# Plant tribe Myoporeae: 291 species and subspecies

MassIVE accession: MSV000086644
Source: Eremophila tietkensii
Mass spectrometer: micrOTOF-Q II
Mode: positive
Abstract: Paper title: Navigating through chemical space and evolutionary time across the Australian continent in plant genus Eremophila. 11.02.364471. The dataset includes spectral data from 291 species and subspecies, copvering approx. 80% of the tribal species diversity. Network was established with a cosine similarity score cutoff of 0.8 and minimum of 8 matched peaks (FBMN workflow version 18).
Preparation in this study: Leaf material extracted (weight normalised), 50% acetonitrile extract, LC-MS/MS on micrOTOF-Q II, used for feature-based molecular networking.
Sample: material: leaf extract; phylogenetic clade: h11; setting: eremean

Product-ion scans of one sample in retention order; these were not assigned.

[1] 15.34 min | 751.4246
- +++ > 30 %: 387.2125 369.2032
- ++ 10–30 %: 388.2118 405.2221 370.2022

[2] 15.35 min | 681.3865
- +++ > 30 %: 315.1942 331.1885 663.3838 313.1737
- ++ 10–30 %: 645.3849 287.2008 297.1818 664.3923 646.3708 332.1950

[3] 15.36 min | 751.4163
- +++ > 30 %: 387.2135 369.2039
- ++ 10–30 %: 388.2149
- + ≤ 10 %: 405.2285 389.2185 370.2112

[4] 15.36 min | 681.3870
- +++ > 30 %: 315.1933 331.1887 313.1811 663.3904
- ++ 10–30 %: 645.3821 664.3864 297.1860 287.1962 316.1976 285.1846

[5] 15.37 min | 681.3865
- +++ > 30 %: 315.1943 331.1894 663.3841 313.1798
- ++ 10–30 %: 645.3680 297.1870 316.1940 287.1977 664.3832 285.1792

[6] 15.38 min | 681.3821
- +++ > 30 %: 315.1956 331.1877 663.3919 313.1754 645.3757 285.1837 664.3942 297.1831 287.2010 303.1921

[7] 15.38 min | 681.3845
- +++ > 30 %: 315.1957 331.1917 663.3860 645.3710 313.1772 297.1900
- ++ 10–30 %: 332.1866 287.2011 646.3766 285.1857

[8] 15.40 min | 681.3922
- +++ > 30 %: 315.1938 331.1870 663.3864 313.1808
- ++ 10–30 %: 645.3709 297.1849 285.1885 287.1981 664.3813 316.1952

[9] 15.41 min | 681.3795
- +++ > 30 %: 315.1942 313.1775 331.1875 663.3829 297.1850
- ++ 10–30 %: 287.2014 645.3771 316.1956 285.1822 646.3716

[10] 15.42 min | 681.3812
- +++ > 30 %: 315.1944 331.1888 663.3843 313.1781
- ++ 10–30 %: 297.1830 287.1967 285.1785 645.3759 316.1944 332.1960

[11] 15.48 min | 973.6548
- +++ > 30 %: 487.3437
- ++ 10–30 %: 469.3369 488.3391 425.3700 470.3334 973.6690
- + ≤ 10 %: 405.3250 426.3569 227.1814 489.3455

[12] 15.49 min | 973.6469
- +++ > 30 %: 487.3411
- ++ 10–30 %: 488.3411 469.3286 425.3347 469.3793 470.3259
- + ≤ 10 %: 451.3210 423.3253 487.5308 452.3264

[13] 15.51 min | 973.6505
- +++ > 30 %: 487.3401 469.3281
- ++ 10–30 %: 488.3434 451.3156 470.3253
- + ≤ 10 %: 425.3568 426.3347 955.6536 467.3152 407.3322

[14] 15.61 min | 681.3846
- +++ > 30 %: 315.1938 645.3755 331.1866 663.3802 313.1792 645.4549 627.3713 285.1827 646.3647
- ++ 10–30 %: 314.1813

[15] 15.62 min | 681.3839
- +++ > 30 %: 315.1939 645.3701 663.3792 331.1917 646.3766 313.1781 285.1873
- ++ 10–30 %: 627.3543 664.3739 609.3591

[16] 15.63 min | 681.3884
- +++ > 30 %: 645.3698 315.1939 313.1780 663.3823 331.1903 627.3582 646.3701 316.1941
- ++ 10–30 %: 664.3956 285.1824

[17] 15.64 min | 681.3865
- +++ > 30 %: 315.1950 645.3727 331.1890 313.1801 663.3839 663.4176 646.3870
- ++ 10–30 %: 316.1974 664.4130 627.3568

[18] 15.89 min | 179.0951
- +++ > 30 %: 105.0702 133.1020 91.0542
- ++ 10–30 %: 79.0520 107.0848 131.0870
- + ≤ 10 %: 92.0566 106.0748 73.0275 134.1040

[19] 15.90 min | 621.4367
- +++ > 30 %: 303.2316 301.2134 257.2220 319.2272 179.1066 233.1511 285.2211
- ++ 10–30 %: 83.0842 247.1684 304.2341

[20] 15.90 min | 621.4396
- +++ > 30 %: 303.2306 319.2279 257.2253 301.2167 179.1053 233.1520 247.1666
- ++ 10–30 %: 285.2268 304.2323 187.1472

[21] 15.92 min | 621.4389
- +++ > 30 %: 303.2307 319.2253 257.2243 179.1048 301.2144 247.1688 233.1531 285.2189
- ++ 10–30 %: 304.2402 83.0844

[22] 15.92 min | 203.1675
- +++ > 30 %: 105.0695 147.1155 119.0845 133.0997 91.0548 95.0844
- ++ 10–30 %: 109.1001 81.0714 69.0679 131.0842

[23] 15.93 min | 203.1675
- +++ > 30 %: 105.0701 119.0842 147.1146 91.0545 133.1008
- ++ 10–30 %: 81.0690 95.0852 109.1013 107.0850 93.0695

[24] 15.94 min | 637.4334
- +++ > 30 %: 319.2281 301.2172
- ++ 10–30 %: 259.2071 302.2189 320.2341 273.2238 255.2103 233.1596 121.0668
- + ≤ 10 %: 241.1915

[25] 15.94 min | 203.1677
- +++ > 30 %: 105.0697 147.1182 119.0854 91.0546 133.1019
- ++ 10–30 %: 95.0858 67.0543 81.0694 93.0699 107.0840

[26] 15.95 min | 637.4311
- +++ > 30 %: 319.2261 301.2140
- ++ 10–30 %: 259.2041 302.2150 320.2252 273.2254
- + ≤ 10 %: 109.1001 233.1506 213.1576 303.2272

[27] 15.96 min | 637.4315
- +++ > 30 %: 319.2236 301.2140 320.2253
- ++ 10–30 %: 259.2230 273.2243 302.2210 260.2130 301.2715 121.0634 255.2097

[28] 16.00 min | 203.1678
- +++ > 30 %: 105.0698 147.1158 119.0852 91.0546 133.1009 81.0692
- ++ 10–30 %: 95.0851 79.0536 93.0697 109.1005

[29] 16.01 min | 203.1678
- +++ > 30 %: 105.0696 119.0856 147.1160 91.0542 133.1003
- ++ 10–30 %: 81.0697 95.0846 93.0694 107.0845 161.1325

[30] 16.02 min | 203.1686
- +++ > 30 %: 105.0699 147.1160 119.0855 91.0547 133.1007 81.0693
- ++ 10–30 %: 95.0877 67.0536 107.0860 79.0537

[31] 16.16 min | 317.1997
- +++ > 30 %: 117.0699 91.0544 133.0651
- ++ 10–30 %: 131.0853 105.0689 119.0490 145.0709 95.0850 197.1324
- + ≤ 10 %: 141.0670

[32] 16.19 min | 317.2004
- +++ > 30 %: 117.0697 91.0547 105.0690 131.0848
- ++ 10–30 %: 133.0641 119.0493 145.0643 145.0971
- + ≤ 10 %: 155.0846 169.0991

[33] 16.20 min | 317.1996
- +++ > 30 %: 117.0696 91.0548 105.0696 133.0640 131.0856 119.0482
- ++ 10–30 %: 183.1150
- + ≤ 10 %: 205.0875 118.0730 145.0653

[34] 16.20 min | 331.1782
- +++ > 30 %: 247.0963 207.1023
- ++ 10–30 %: 273.1492 125.0987 248.0952 205.0873 117.0681 275.1284
- + ≤ 10 %: 189.0880 83.0859

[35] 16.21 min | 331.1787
- +++ > 30 %: 247.0955 207.1029
- ++ 10–30 %: 248.1012 313.1738 273.1520 125.0938
- + ≤ 10 %: 205.0881 275.1418 303.1953 131.0847

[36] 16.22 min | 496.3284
- +++ > 30 %: 184.0729 104.1072 496.3314
- + ≤ 10 %: 313.2897 86.0940 71.0692 258.1007 125.0040 185.0819 105.1087

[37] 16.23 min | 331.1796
- +++ > 30 %: 247.0964
- ++ 10–30 %: 207.1008 273.1492 248.0990
- + ≤ 10 %: 275.1260 313.1833 125.0950 189.0891 205.0840 208.1069

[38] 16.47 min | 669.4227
- +++ > 30 %: 301.2159 273.2237 303.2272 319.2260 127.1128
- ++ 10–30 %: 257.2274 255.2085 233.1467 285.1859 302.2128

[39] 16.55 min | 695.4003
- +++ > 30 %: 329.2097 677.4019 331.1906 313.1784 678.4072
- ++ 10–30 %: 330.2142 241.1927 301.2121 287.2055 257.1101

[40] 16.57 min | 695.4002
- +++ > 30 %: 329.2080 677.4046 331.1893 678.3995 257.1133
- ++ 10–30 %: 313.1828 241.1964 332.1909 315.1913 330.2094

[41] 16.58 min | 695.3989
- +++ > 30 %: 329.2100 677.3943 331.1925 678.3964 313.1801 241.1922
- ++ 10–30 %: 257.1099 330.2123 315.1970 332.1855

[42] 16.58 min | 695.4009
- +++ > 30 %: 329.2083 677.4072 331.1893 313.1811 678.4001 257.1169
- ++ 10–30 %: 330.2094 297.1825 241.1945 301.2217

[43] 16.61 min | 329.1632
- +++ > 30 %: 205.0854
- ++ 10–30 %: 187.0737 247.0970 159.0790 124.0865 123.0800 206.0864
- + ≤ 10 %: 207.1059 311.1776 259.1030

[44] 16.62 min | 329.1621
- +++ > 30 %: 205.0851
- ++ 10–30 %: 206.0886 187.0754
- + ≤ 10 %: 159.0792 124.0921 95.0860 123.0789 311.1607 247.0958 247.1304

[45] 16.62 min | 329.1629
- +++ > 30 %: 205.0868
- ++ 10–30 %: 95.0857 206.0921 187.0747 124.0873 123.0801 159.0787
- + ≤ 10 %: 121.0650 247.0976 131.0841

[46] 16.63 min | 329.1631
- +++ > 30 %: 205.0861
- ++ 10–30 %: 206.0895 123.0826 95.0849
- + ≤ 10 %: 187.0760 159.0824 124.0895 207.0920 247.0941 121.0689

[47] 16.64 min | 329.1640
- +++ > 30 %: 205.0856
- ++ 10–30 %: 206.0860 187.0736 95.0841 124.0880
- + ≤ 10 %: 123.0774 159.0786 121.0620 247.0992 207.0986

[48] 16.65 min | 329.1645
- +++ > 30 %: 205.0855
- ++ 10–30 %: 187.0726 206.0866 124.0875 95.0871
- + ≤ 10 %: 159.0774 123.0822 247.0987 207.0999 109.0655

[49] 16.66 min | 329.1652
- +++ > 30 %: 205.0853
- ++ 10–30 %: 187.0742 206.0919 123.0782
- + ≤ 10 %: 159.0790 124.0882 95.0851 247.0907 109.0620 231.0678

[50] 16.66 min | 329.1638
- +++ > 30 %: 205.0860
- ++ 10–30 %: 187.0762 206.0916 124.0855
- + ≤ 10 %: 95.0855 159.0796 247.0935 123.0796 311.1736 96.0869

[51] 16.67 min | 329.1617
- +++ > 30 %: 205.0879
- ++ 10–30 %: 206.0881 187.0728 123.0802 95.0850 124.0875 159.0752 247.0925
- + ≤ 10 %: 259.0987 207.1023

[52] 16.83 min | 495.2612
- +++ > 30 %: 177.0547
- ++ 10–30 %: 178.0582 131.0882
- + ≤ 10 %: 145.0307 149.0607 145.1017 104.1032 184.0700

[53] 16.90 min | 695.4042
- +++ > 30 %: 329.2107 677.4060 331.1937 313.1777 678.4023 330.2133
- ++ 10–30 %: 301.2138 241.1954 257.1227 269.1936

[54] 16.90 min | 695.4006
- +++ > 30 %: 329.2103 677.4003 331.1897 678.4210 313.1785
- ++ 10–30 %: 315.1910 257.1156 241.1939 269.1861 330.2104

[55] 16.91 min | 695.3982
- +++ > 30 %: 677.4030 329.2115 331.1881 678.4083 313.1773 241.1953
- ++ 10–30 %: 330.2076 315.1947 301.2209 257.1195

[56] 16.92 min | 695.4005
- +++ > 30 %: 677.4006 329.2112 331.1895 313.1781 678.4061 241.1939
- ++ 10–30 %: 315.1933 257.1144 330.2113 301.2121

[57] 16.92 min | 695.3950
- +++ > 30 %: 677.3986 329.2062 331.1925 313.1754 678.3995 330.2106
- ++ 10–30 %: 315.1967 269.1893 257.1166 297.1845

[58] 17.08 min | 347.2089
- +++ > 30 %: 329.2082
- ++ 10–30 %: 330.2138 117.0688 163.0750 161.0581 69.0683 149.0607 297.1833 95.0851 131.0860

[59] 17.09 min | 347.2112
- +++ > 30 %: 329.2082
- ++ 10–30 %: 149.0581 163.0758 117.0693 330.2126 297.1833 217.0842 69.0695
- + ≤ 10 %: 161.0597 175.0744

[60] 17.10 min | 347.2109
- +++ > 30 %: 329.2114
- ++ 10–30 %: 330.2143 117.0694 163.0756 149.0612 69.0693 161.0603 297.1858 217.0865
- + ≤ 10 %: 131.0829

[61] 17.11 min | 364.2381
- +++ > 30 %: 329.2094
- ++ 10–30 %: 297.1873 330.2119 217.0861
- + ≤ 10 %: 347.2113 149.0562 269.1914 117.0671 203.0357 331.2252

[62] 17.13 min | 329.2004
- +++ > 30 %: 69.0687 163.0756 131.0504 149.0612 143.0856 219.1004 131.0846
- ++ 10–30 %: 157.0681 105.0325 245.1207

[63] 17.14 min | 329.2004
- +++ > 30 %: 69.0694 163.0753 149.0587 131.0506 131.0844 219.1004 143.0840 157.0651
- ++ 10–30 %: 171.0797 91.0525

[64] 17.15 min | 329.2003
- +++ > 30 %: 69.0701 149.0586 131.0858 163.0766 129.0725 219.1018 143.0854 131.0494 157.0651 297.1786

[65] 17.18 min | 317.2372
- +++ > 30 %: 257.2264 133.1000 201.1616 147.1144
- ++ 10–30 %: 159.1158 105.0702 109.1010 258.2309 173.1308 93.0700

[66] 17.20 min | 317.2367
- +++ > 30 %: 257.2245 201.1630 133.1013 109.0996 147.1148
- ++ 10–30 %: 107.0842 187.1452 159.1178 173.1324 81.0700

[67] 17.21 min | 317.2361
- +++ > 30 %: 257.2265 133.1003 201.1643 105.0698
- ++ 10–30 %: 145.1030 109.1019 258.2295 149.1333 81.0711 107.0862

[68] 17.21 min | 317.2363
- +++ > 30 %: 257.2249 133.1018 201.1627 81.0686 147.1153
- ++ 10–30 %: 69.0695 258.2280 105.0705 107.0844 109.0997

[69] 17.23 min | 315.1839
- +++ > 30 %: 257.2245 133.1000 201.1645 81.0685 109.1002
- ++ 10–30 %: 105.0705 145.0990 95.0852 107.0857 159.1137

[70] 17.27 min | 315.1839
- +++ > 30 %: 69.0686 257.2229 133.0997 109.0997 231.1060 143.0847 149.0614 201.1650 205.0854 95.0890

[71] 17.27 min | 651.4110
- +++ > 30 %: 315.1971 301.2175 633.4069 273.2176 255.2095 634.4395
- ++ 10–30 %: 316.1981 127.1116 283.2053 245.1517

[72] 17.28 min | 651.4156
- +++ > 30 %: 315.1945 301.2157 633.4070 634.4211
- ++ 10–30 %: 283.2030 255.2113 273.2220 297.1873 316.2014 127.1123

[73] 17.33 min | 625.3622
- +++ > 30 %: 301.2139 255.2089 143.0845 302.2172
- ++ 10–30 %: 189.0900 283.2077 245.1519 271.1327 243.1356 173.1347

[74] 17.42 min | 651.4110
- +++ > 30 %: 315.1945 301.2178 633.4106 255.2081 273.2199
- ++ 10–30 %: 634.4137 283.2071 316.1910 615.4029 245.1505

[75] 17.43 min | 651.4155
- +++ > 30 %: 315.1931 301.2159 633.4094 273.2167 283.2015 634.4054
- ++ 10–30 %: 127.1138 297.1836 615.4054 255.2169

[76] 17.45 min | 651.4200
- +++ > 30 %: 315.1971 633.4194 301.2154 634.4124 245.1512 255.2088 615.3934
- ++ 10–30 %: 316.1969 273.2189 302.2194

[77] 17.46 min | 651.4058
- +++ > 30 %: 315.1932 633.4130 301.2159 257.2276 316.1989 303.2294
- ++ 10–30 %: 634.4119 193.1181 283.2021 273.2205

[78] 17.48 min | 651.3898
- +++ > 30 %: 315.1934 633.4150 301.2132 303.2286
- ++ 10–30 %: 255.2103 634.4171 316.2020 285.2216 233.1574 247.1711

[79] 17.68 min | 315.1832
- +++ > 30 %: 109.1005
- ++ 10–30 %: 67.0528 81.0690
- + ≤ 10 %: 189.0891 110.1057 207.1021 245.1147 69.0700 185.1331 174.0553

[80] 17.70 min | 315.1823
- +++ > 30 %: 109.1012
- ++ 10–30 %: 207.1018 67.0536 110.1057 189.0918 81.0702
- + ≤ 10 %: 185.1371 69.0698 208.1089 231.1027

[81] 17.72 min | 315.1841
- +++ > 30 %: 109.1008
- ++ 10–30 %: 67.0537 207.1014
- + ≤ 10 %: 110.1041 81.0697 231.0992 189.0936

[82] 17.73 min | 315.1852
- +++ > 30 %: 109.1009
- ++ 10–30 %: 207.1010 67.0539
- + ≤ 10 %: 110.1052 189.0896 231.0994 81.0693

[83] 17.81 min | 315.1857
- +++ > 30 %: 109.1006
- ++ 10–30 %: 67.0536 207.1003
- + ≤ 10 %: 81.0682 110.1039 231.1028 189.0938

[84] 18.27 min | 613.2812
- +++ > 30 %: 391.1010 595.2917
- ++ 10–30 %: 205.1951 596.2874 123.1175 392.1007
- + ≤ 10 %: 597.2792 183.0653 206.1937 315.2163

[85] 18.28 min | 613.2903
- +++ > 30 %: 391.1010 595.2854 205.1911
- ++ 10–30 %: 392.1048 123.1171 596.2747 206.1948
- + ≤ 10 %: 83.0476 135.1219 597.2986

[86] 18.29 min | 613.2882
- +++ > 30 %: 391.0992 595.2892 123.1146
- ++ 10–30 %: 205.1943 596.2861 392.1045
- + ≤ 10 %: 135.1146 315.1958 597.3213

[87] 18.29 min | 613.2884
- +++ > 30 %: 391.1025 595.2903
- ++ 10–30 %: 123.1161 596.2889 205.1918 392.0991 595.3717
- + ≤ 10 %: 206.1989 597.2944 83.0479

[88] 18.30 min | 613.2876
- +++ > 30 %: 391.0999 595.2820
- ++ 10–30 %: 123.1177 205.1945 596.2992 392.1140
- + ≤ 10 %: 135.1221 597.3033 613.2821

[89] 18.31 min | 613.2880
- +++ > 30 %: 391.1005 595.2906 392.1040
- ++ 10–30 %: 205.1937 596.2921 123.1154
- + ≤ 10 %: 135.1106 206.1967 597.3121 124.1154

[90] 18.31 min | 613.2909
- +++ > 30 %: 391.1011 595.2880
- ++ 10–30 %: 205.1931 123.1177 596.2840 392.1002 135.1164
- + ≤ 10 %: 83.0490 597.3058 206.2016

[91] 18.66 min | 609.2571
- +++ > 30 %: 472.4683 591.4753

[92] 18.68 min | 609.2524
- +++ > 30 %: 591.2626 199.1501

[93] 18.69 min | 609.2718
- +++ > 30 %: 609.2647
- + ≤ 10 %: 169.1216

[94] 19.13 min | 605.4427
- +++ > 30 %: 303.2308 257.2249 179.1046 247.1703 233.1536 285.2224
- ++ 10–30 %: 304.2361 109.0999 83.0845 123.1144

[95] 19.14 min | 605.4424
- +++ > 30 %: 303.2323 257.2257 179.1057 247.1699 233.1541 285.2203
- ++ 10–30 %: 304.2344 83.0848 123.1165 193.1219

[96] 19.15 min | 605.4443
- +++ > 30 %: 303.2310 257.2242 179.1064 233.1527 247.1680
- ++ 10–30 %: 285.2202 304.2350 83.0850 187.1479 123.1159

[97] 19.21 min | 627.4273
- +++ > 30 %: 325.2143
- ++ 10–30 %: 326.2137 343.2206

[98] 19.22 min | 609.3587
- +++ > 30 %: 607.2556 259.1711
- ++ 10–30 %: 213.1617 304.2339 231.1725 287.1956 277.1768 258.2308 315.1911
- + ≤ 10 %: 257.2277

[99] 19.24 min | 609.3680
- +++ > 30 %: 259.1717 231.1730 213.1659
- ++ 10–30 %: 260.1713 287.2029 607.2494 315.1913 159.1147 81.0707 277.1772

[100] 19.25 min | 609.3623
- +++ > 30 %: 259.1665 213.1626
- ++ 10–30 %: 231.1744 607.2485 287.2063 277.1758 315.1908 260.1768
- + ≤ 10 %: 215.1786 297.1814
